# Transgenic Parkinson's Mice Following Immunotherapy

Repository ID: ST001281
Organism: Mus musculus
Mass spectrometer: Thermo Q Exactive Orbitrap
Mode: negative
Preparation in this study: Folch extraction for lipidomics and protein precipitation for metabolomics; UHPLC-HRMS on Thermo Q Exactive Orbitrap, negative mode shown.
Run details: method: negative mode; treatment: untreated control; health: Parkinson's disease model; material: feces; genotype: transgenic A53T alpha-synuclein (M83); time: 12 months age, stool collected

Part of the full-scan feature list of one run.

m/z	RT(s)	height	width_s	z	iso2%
308.782	3	1.2e5	10	-	-
312.777	3	9.4e4	9	-	-
310.780	3	1.6e5	10	-	-
232.763	3	1.0e5	10	-	-
361.872	4	8.8e4	13	-	-
489.869	4	7.4e4	15	-	-
210.884	5	1.6e6	13	1	84
214.879	5	2.7e5	13	-	-
222.961	5	1.1e5	8	-	-
394.817	5	8.1e4	4	-	-
608.807	5	3.0e6	14	1	5
540.820	5	2.0e6	10	-	-
316.947	5	1.1e6	12	-	-
472.832	5	6.0e5	8	1	4
342.947	5	5.7e5	12	1	-
538.825	5	2.7e5	9	-	-
542.823	5	8.3e4	8	-	-
288.900	5	3.2e6	11	-	-
290.898	5	1.4e6	11	1	1
539.823	5	2.1e5	7	-	-
324.907	5	1.0e5	11	-	-
464.800	5	8.7e4	11	-	-
326.902	6	1.6e6	11	1	-
462.877	6	1.4e6	15	-	-
580.812	6	1.2e6	15	1	-
314.952	6	7.6e5	14	-	-
512.825	6	7.1e5	10	1	5
258.915	6	1.7e5	14	-	-
444.837	6	1.4e5	7	1	-
282.913	6	1.3e5	12	-	-
510.830	6	1.0e5	9	-	-
404.845	6	1.0e5	7	-	-
460.882	6	1.0e5	15	-	-
336.858	6	9.1e4	8	-	-
554.871	6	8.7e4	9	1	-
470.837	6	7.9e4	7	-	-
606.812	6	3.7e5	14	-	-
541.822	6	2.8e5	10	-	-
246.965	6	1.3e5	9	-	-
394.862	6	1.2e5	16	-	-
461.881	6	7.2e4	15	-	-
530.793	6	6.6e5	16	-	-
607.811	6	3.2e5	13	-	-
274.960	6	1.5e5	8	-	-
489.823	6	1.0e5	7	-	-
557.810	7	1.4e5	8	1	-
275.905	7	1.0e5	6	-	-
206.916	10	8.4e4	16	-	-
675.798	10	1.8e5	16	-	-
392.895	11	1.1e6	16	-	-
394.890	12	1.8e7	16	1	-
676.795	12	1.5e6	15	1	-
598.852	12	7.4e5	16	-	-
404.880	12	3.9e5	16	-	-
463.880	12	1.5e5	15	-	-
880.757	12	2.6e5	15	-	-
744.783	12	1.8e5	15	-	-
812.770	13	2.4e5	15	-	-
300.902	14	3.0e5	16	1	-
674.799	14	2.0e5	15	-	-
948.744	14	1.9e5	9	-	-
402.884	14	6.8e5	16	-	-
734.827	14	5.0e5	10	-	-
406.880	14	2.8e5	16	-	-
664.844	14	2.5e5	9	-	-
674.833	14	1.0e5	7	-	-
800.819	14	9.9e4	8	-	-
864.784	14	9.4e4	9	1	-
405.882	14	8.6e4	15	-	-
599.854	14	8.5e4	15	-	-
656.884	15	3.7e5	8	1	-
728.810	15	1.8e5	13	-	-
792.859	15	1.0e5	6	-	-
546.838	15	1.0e5	16	-	-
530.864	15	2.0e7	16	1	-
666.840	15	3.9e6	9	1	4
802.814	15	1.4e6	8	1	5
528.869	15	1.2e6	16	-	-
592.835	15	2.1e5	16	-	-
716.787	15	2.0e5	15	-	-
932.772	15	1.4e5	7	1	-
651.871	15	7.8e4	7	-	-
660.823	15	6.8e5	12	1	-
796.797	15	3.1e5	9	1	6
938.789	15	1.3e5	7	-	-
479.867	16	3.2e5	10	1	-
615.842	16	8.7e4	4	-	-
343.893	16	9.6e5	13	-	-
650.867	16	6.3e5	7	-	-
786.842	16	3.0e5	7	1	-
922.816	16	7.4e4	6	-	-
520.909	16	1.6e6	8	1	2
514.892	16	1.4e6	8	1	2
598.779	16	1.3e6	8	1	33
588.824	16	9.7e5	1	1	33
498.915	16	4.5e5	4	1	14
724.799	16	3.3e5	4	1	27
596.783	16	1.5e5	9	1	-
582.807	16	1.4e5	3	1	27
734.756	16	8.6e4	9	-	-
394.868	16	8.3e4	4	-	-
384.862	16	8.2e4	1	-	-
541.869	16	7.5e4	3	-	-
316.874	17	1.1e7	1	1	32
452.849	17	4.2e6	2	1	32
520.763	17	1.4e6	1	1	66
460.917	17	8.0e5	2	1	6
314.879	17	6.7e5	1	-	-
290.949	17	4.6e5	2	-	-
450.853	17	2.7e5	2	-	-
362.940	17	2.2e5	3	1	-
454.772	17	2.1e5	1	-	-
510.807	17	2.0e5	1	-	-
374.833	17	1.8e5	1	-	-
283.856	17	1.4e5	2	-	-
518.767	17	1.4e5	1	-	-
524.757	17	1.3e5	1	-	-
451.852	17	1.3e5	1	-	-
411.854	17	1.1e5	1	-	-
222.886	17	1.1e5	1	-	-
512.805	17	1.1e5	1	-	-
285.853	17	1.0e5	3	-	-
248.887	17	9.7e4	2	-	-
315.876	17	9.4e4	1	-	-
392.929	17	9.1e4	17	-	-
518.914	17	8.6e4	9	-	-
248.849	17	7.4e4	1	-	-
238.858	17	7.5e6	2	1	63
265.877	17	1.4e6	2	-	-
351.843	17	1.3e6	2	1	61
442.747	17	8.9e5	1	-	-
444.744	17	8.1e5	1	-	-
242.852	17	7.5e5	2	-	-
267.874	17	5.0e5	2	-	-
236.863	17	4.6e5	2	-	-
333.838	17	3.7e5	2	-	-
366.930	17	2.9e5	2	-	-
335.835	17	2.6e5	2	-	-
355.837	17	1.2e5	2	-	-
257.857	17	1.2e5	2	-	-
263.881	17	8.6e4	2	-	-
349.847	17	7.3e4	2	-	-
273.827	18	5.6e6	2	1	95
277.821	18	1.8e6	2	1	11
271.832	18	3.4e5	2	-	-
257.819	18	3.2e5	2	-	-
255.822	18	2.9e5	2	-	-
292.896	18	1.5e5	3	-	-
259.816	18	1.1e5	2	-	-
226.979	18	1.2e7	2	1	1
356.105	18	1.8e6	2	1	-
201.802	18	7.8e5	1	-	-
214.880	18	2.0e5	1	-	-
567.300	18	1.2e5	3	1	-
446.194	18	4.1e5	2	-	-
326.972	18	7.5e4	2	-	-
512.269	18	7.3e4	3	-	-
357.055	19	5.6e5	2	-	-
514.284	19	3.2e5	4	1	-
419.174	19	1.9e5	2	1	36
551.268	19	1.1e5	3	-	-
320.039	19	8.2e4	4	-	-
497.191	19	1.0e7	3	1	5
383.198	19	5.5e6	3	1	3
248.040	19	1.5e6	3	1	-
443.219	19	1.0e6	3	1	-
608.124	19	9.6e5	2	1	40
527.201	19	9.1e5	2	1	6
413.208	19	7.5e5	3	1	-
557.212	19	6.3e5	2	1	-
604.173	19	5.6e5	2	1	-
427.101	19	5.4e5	3	1	-
206.046	19	4.2e5	3	-	-
477.153	19	4.0e5	2	1	-
334.076	19	3.9e5	2	-	-
567.282	19	3.2e5	3	1	-
539.287	19	3.0e5	4	1	-
355.076	19	2.4e5	2	-	-
667.230	19	2.4e5	3	-	-
441.203	19	2.3e5	3	1	-
588.308	19	2.2e5	4	-	-
267.073	19	2.2e5	3	-	-
574.162	19	2.2e5	2	-	-
555.196	19	1.9e5	3	-	-
537.289	19	1.8e5	3	1	-
329.103	19	1.8e5	3	-	-
243.062	19	1.8e5	3	-	-
241.083	19	1.6e5	3	-	-
508.141	19	1.5e5	2	-	-
229.156	19	1.5e5	3	-	-
293.049	19	1.4e5	2	-	-
487.209	19	1.3e5	3	-	-
312.095	19	1.1e5	3	-	-
501.188	19	1.1e5	3	-	-
536.186	19	1.0e5	4	-	-
353.114	19	1.0e5	4	-	-
415.137	19	1.0e5	3	-	-
649.289	19	9.7e4	4	-	-
345.098	19	9.5e4	3	-	-
554.317	19	9.0e4	3	-	-
376.066	19	8.8e4	3	-	-
375.109	19	8.7e4	3	-	-
493.281	19	8.3e4	4	-	-
549.253	19	8.1e4	2	-	-
599.243	19	8.0e4	3	-	-
555.318	19	8.0e4	4	-	-
553.237	19	8.0e4	3	-	-
261.124	19	7.9e4	4	-	-
263.140	19	7.8e4	3	-	-
287.088	19	7.4e4	2	-	-
451.184	19	7.4e4	1	-	-
591.319	19	9.6e5	4	1	-
589.303	19	9.0e5	3	1	-
255.066	19	8.0e5	3	1	-
391.116	19	7.6e5	3	1	-
285.171	19	4.2e5	3	1	-
433.126	19	3.9e5	3	1	-
277.123	19	3.4e5	4	1	-
419.265	19	2.9e5	4	1	49
301.144	19	2.4e5	3	1	-
319.130	19	2.4e5	4	-	-
220.061	19	2.3e5	3	-	-
225.113	19	2.2e5	3	-	-
565.339	19	2.2e5	3	1	-
525.153	19	2.1e5	3	1	-
313.108	19	2.1e5	3	1	-
442.894	19	2.0e5	4	-	-
447.142	19	1.9e5	3	-	-
243.171	19	1.9e5	3	-	-
517.227	19	1.8e5	4	-	-
278.140	19	1.8e5	4	-	-
277.155	19	1.6e5	4	-	-
515.212	19	1.6e5	3	1	-
347.244	19	1.6e5	4	-	-
687.332	19	1.5e5	3	1	-
519.242	19	1.5e5	3	-	-
257.151	19	1.5e5	3	-	-
283.061	19	1.4e5	3	-	-
365.197	19	1.4e5	4	-	-
305.151	19	1.3e5	4	-	-
605.334	19	1.3e5	3	-	-
483.221	19	1.3e5	4	-	-
531.242	19	1.3e5	4	-	-
312.124	19	1.3e5	4	-	-
579.318	19	1.2e5	3	-	-
581.334	19	1.2e5	3	-	-
417.249	19	1.2e5	4	-	-
346.054	19	1.2e5	3	-	-
535.328	19	1.2e5	4	-	-
433.244	19	1.1e5	3	-	-
533.259	19	1.1e5	3	-	-
533.312	19	1.1e5	3	-	-
387.070	19	1.0e5	4	-	-
647.307	19	1.0e5	3	-	-
337.119	19	1.0e5	3	-	-
491.169	19	9.9e4	3	-	-
567.353	19	9.7e4	4	-	-
237.113	19	9.7e4	3	-	-
329.067	19	9.1e4	3	-	-
287.186	19	8.9e4	3	-	-
496.275	19	8.6e4	4	-	-
633.292	19	8.4e4	3	-	-
547.237	19	8.2e4	3	-	-
478.317	19	8.0e4	4	-	-
206.082	19	7.9e4	3	-	-
229.119	19	7.9e4	4	-	-
521.258	19	7.9e4	3	-	-
287.056	19	7.8e4	3	-	-
507.278	19	7.8e4	3	-	-
510.997	19	7.7e4	2	-	-
289.119	19	7.6e4	3	-	-
657.385	19	7.6e4	3	-	-
361.223	19	7.5e4	4	-	-
243.135	19	7.5e4	3	-	-
363.182	19	7.4e4	4	-	-
411.106	20	2.7e6	3	1	3
253.050	20	1.6e6	4	1	-
271.061	20	1.3e6	3	1	-
269.045	20	9.0e5	3	1	-
273.077	20	6.3e5	4	1	-
503.248	20	5.8e5	4	1	-
345.228	20	5.7e5	4	1	-
501.232	20	5.4e5	4	1	-
487.253	20	5.3e5	4	1	-
297.113	20	5.3e5	3	1	-
343.212	20	5.1e5	4	1	-
441.121	20	4.3e5	3	-	-
505.264	20	3.1e5	4	1	-
485.237	20	2.8e5	4	1	-
405.285	20	2.4e5	4	1	-
421.281	20	2.3e5	4	1	-
359.190	20	2.3e5	6	1	-
303.135	20	2.1e5	4	-	-
373.259	20	2.0e5	5	1	-
511.327	20	1.8e5	4	1	-
539.322	20	1.7e5	5	-	-
649.346	20	1.7e5	4	1	-
389.254	20	1.6e5	4	-	-
435.260	20	1.6e5	3	-	-
509.312	20	1.5e5	5	1	-
551.359	20	1.5e5	4	-	-
525.307	20	1.5e5	4	1	-
455.137	20	1.5e5	3	-	-
491.284	20	1.5e5	4	-	-
367.213	20	1.5e5	4	-	-
387.239	20	1.4e5	4	-	-
465.321	20	1.4e5	8	-	-
553.338	20	1.4e5	4	-	-
549.344	20	1.3e5	4	1	-
319.166	20	1.3e5	3	-	-
537.307	20	1.3e5	3	-	-
467.264	20	1.2e5	5	-	-
263.129	20	1.2e5	4	-	-
603.319	20	1.2e5	3	-	-
563.323	20	1.2e5	3	-	-
283.155	20	1.1e5	3	-	-
551.323	20	1.1e5	5	-	-
317.151	20	1.1e5	3	-	-
521.311	20	1.0e5	7	-	-
347.186	20	1.0e5	6	-	-
423.297	20	1.0e5	4	-	-
301.072	20	9.9e4	3	-	-
341.197	20	9.8e4	4	-	-
385.223	20	8.7e4	4	-	-
359.207	20	8.7e4	4	-	-
607.313	20	8.6e4	5	-	-
567.317	20	8.4e4	8	-	-
541.338	20	8.3e4	4	-	-
393.194	20	8.2e4	4	-	-
569.334	20	8.2e4	4	1	-
437.276	20	8.2e4	4	-	-
635.271	20	8.1e4	2	-	-
251.017	20	8.0e4	2	-	-
395.208	20	7.7e4	4	-	-
281.140	20	7.5e4	4	-	-
368.218	20	7.2e4	3	-	-
248.960	20	4.2e7	4	1	1
452.923	20	6.6e5	2	-	-
554.348	20	3.4e5	6	1	13
271.166	20	2.8e5	4	-	-
588.897	20	2.8e5	2	-	-
265.144	20	2.7e5	4	-	-
509.158	20	2.4e5	4	1	-
499.216	20	1.9e5	3	1	-
452.301	20	1.9e5	4	-	-
255.135	20	1.7e5	4	-	-
301.202	20	1.4e5	4	-	-
523.327	20	1.3e5	4	-	-
375.275	20	1.2e5	4	-	-
351.218	20	1.1e5	5	-	-
368.961	20	1.1e5	4	-	-
456.196	20	1.0e5	4	-	-
291.654	20	1.0e5	4	-	-
325.202	20	1.0e5	6	-	-
351.182	20	1.0e5	3	-	-
504.332	20	9.7e4	6	-	-
724.872	20	8.9e4	1	-	-
513.343	20	8.8e4	5	-	-
511.273	20	8.4e4	5	-	-
553.303	20	8.0e4	3	-	-
538.322	20	7.6e4	5	-	-
399.238	20	7.4e4	4	-	-
285.145	20	7.3e4	3	-	-
520.910	20	2.9e7	3	1	2
384.935	20	2.2e7	3	1	1
656.885	20	4.2e6	2	1	2
792.860	20	7.9e5	2	1	-
257.082	20	7.2e5	4	1	-
204.970	20	6.3e5	4	-	-
489.268	20	3.8e5	4	1	-
403.270	20	3.3e5	4	1	-
285.182	20	2.2e5	4	-	-
506.348	20	1.6e5	5	1	-
211.098	20	1.3e5	4	-	-
401.254	20	1.0e5	4	-	-
552.332	20	9.9e4	7	-	-
504.936	20	9.7e4	3	-	-
415.234	20	7.1e4	4	-	-
287.222	21	3.3e5	5	1	-
469.280	21	2.7e5	5	1	-
536.883	21	2.6e5	3	-	-
242.176	21	1.3e5	5	-	-
535.272	21	1.2e5	4	-	-
463.306	21	8.0e4	8	-	-
248.129	21	7.4e4	4	-	-
489.322	21	7.2e4	10	-	-
486.206	21	7.1e4	4	-	-
296.129	21	1.5e5	5	-	-
385.159	21	1.1e5	4	-	-
399.174	21	9.9e4	3	-	-
355.249	21	8.3e4	6	-	-
507.296	21	7.9e4	4	-	-
537.342	21	7.7e4	13	-	-
525.343	21	7.3e4	5	-	-
475.267	21	5.2e5	5	1	-
348.954	21	2.2e5	10	-	-
423.275	21	1.8e5	6	-	-
269.150	21	1.6e5	5	-	-
593.334	21	1.4e5	8	1	-
488.276	21	1.1e5	5	-	-
